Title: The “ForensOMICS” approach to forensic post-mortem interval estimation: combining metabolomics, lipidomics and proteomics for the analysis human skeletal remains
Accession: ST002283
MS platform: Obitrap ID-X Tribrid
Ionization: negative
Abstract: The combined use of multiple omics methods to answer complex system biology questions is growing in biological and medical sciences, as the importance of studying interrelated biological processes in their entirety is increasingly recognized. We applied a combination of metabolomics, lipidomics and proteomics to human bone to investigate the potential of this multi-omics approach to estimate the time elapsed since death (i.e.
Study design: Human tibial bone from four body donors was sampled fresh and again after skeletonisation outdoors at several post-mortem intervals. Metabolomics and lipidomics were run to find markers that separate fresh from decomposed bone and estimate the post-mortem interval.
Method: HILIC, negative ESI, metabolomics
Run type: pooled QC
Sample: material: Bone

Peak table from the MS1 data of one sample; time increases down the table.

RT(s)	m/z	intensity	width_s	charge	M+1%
206	468.313	1.4e5	6	1	47
206	381.336	1.3e5	9	1	38
206	781.505	1.3e5	8	1	54
206	643.491	9.3e4	10	1	52
206	527.287	9.0e4	8	1	38
206	526.865	8.7e4	9	-	-
206	381.193	8.6e4	7	-	-
206	477.156	8.5e4	6	-	-
206	740.602	7.5e4	5	1	51
206	763.642	7.1e4	5	-	-
206	475.156	6.6e4	6	-	-
206	755.491	6.6e4	8	-	-
206	471.157	6.5e4	5	-	-
206	497.315	6.4e4	5	-	-
206	947.772	6.2e4	5	-	-
206	865.598	5.8e4	10	-	-
206	422.111	5.6e4	11	-	-
206	618.351	5.6e4	10	-	-
206	549.195	5.5e4	5	-	-
206	512.176	5.4e4	11	-	-
206	377.299	5.3e4	8	-	-
206	362.939	4.8e4	10	-	-
206	473.155	4.5e4	8	-	-
206	807.558	4.5e4	10	-	-
206	861.605	4.3e4	14	-	-
207	691.534	2.5e5	9	1	51
207	617.476	2.1e5	8	1	50
207	729.512	2.1e5	6	-	-
207	520.908	1.8e5	9	-	-
207	402.161	1.7e5	6	1	40
207	447.346	1.6e5	6	1	38
207	849.606	1.2e5	18	1	54
207	390.890	1.2e5	11	-	-
207	555.333	1.0e5	3	-	-
207	541.372	9.7e4	6	-	-
207	660.398	9.3e4	9	1	45
207	1033.599	9.1e4	16	1	72
207	397.087	8.3e4	8	-	-
207	732.438	7.4e4	11	-	-
207	959.773	7.4e4	6	-	-
207	602.443	6.8e4	5	-	-
207	807.594	6.7e4	20	-	-
207	697.523	6.6e4	7	-	-
207	683.470	6.5e4	8	-	-
207	396.257	6.5e4	9	-	-
207	505.355	6.2e4	6	-	-
207	476.157	6.2e4	5	-	-
207	617.181	5.7e4	7	-	-
207	735.502	5.4e4	5	-	-
207	494.150	5.0e4	14	-	-
207	1027.683	4.5e4	9	-	-
207	458.877	1.3e5	7	-	-
207	427.352	9.7e4	3	-	-
207	457.388	8.9e4	5	-	-
207	903.689	5.7e4	15	1	78
207	467.334	4.6e4	10	-	-
208	727.497	2.5e5	13	-	-
208	433.294	1.7e5	11	1	38
208	495.367	1.5e5	7	1	28
208	511.174	1.4e5	12	-	-
208	378.916	1.2e5	7	-	-
208	839.621	1.2e5	6	1	73
208	684.423	1.0e5	14	-	-
208	620.494	8.9e4	10	-	-
208	497.419	8.3e4	6	-	-
208	688.390	8.2e4	13	-	-
208	503.406	7.8e4	6	-	-
208	593.298	7.4e4	6	-	-
208	584.429	6.2e4	3	-	-
208	841.562	6.1e4	6	-	-
208	431.191	6.0e4	9	-	-
208	685.169	5.4e4	5	-	-
208	613.429	4.8e4	9	-	-
208	521.455	4.8e4	7	-	-
209	593.549	2.0e5	5	1	44
209	435.382	1.5e5	8	1	34
209	439.282	1.3e5	9	-	-
209	499.354	9.7e4	7	1	45
209	466.301	8.9e4	10	-	-
209	509.455	7.7e4	5	-	-
209	531.344	6.9e4	9	-	-
209	774.486	6.9e4	13	-	-
209	718.472	6.2e4	12	-	-
209	831.596	5.6e4	51	-	-
209	663.503	5.3e4	5	-	-
209	385.192	5.1e4	4	-	-
209	494.328	4.6e4	5	-	-
209	389.300	4.5e4	5	-	-
209	479.355	2.1e5	6	1	35
209	641.552	2.0e5	5	1	58
209	585.432	1.1e5	5	1	32
209	463.377	8.3e4	5	-	-
209	755.637	7.8e4	4	1	45
209	633.341	7.2e4	36	1	47
209	845.609	6.7e4	11	-	-
209	619.565	6.0e4	3	-	-
209	541.336	5.5e4	6	-	-
209	355.284	5.2e4	5	-	-
209	572.342	4.7e4	14	-	-
209	599.465	4.6e4	9	-	-
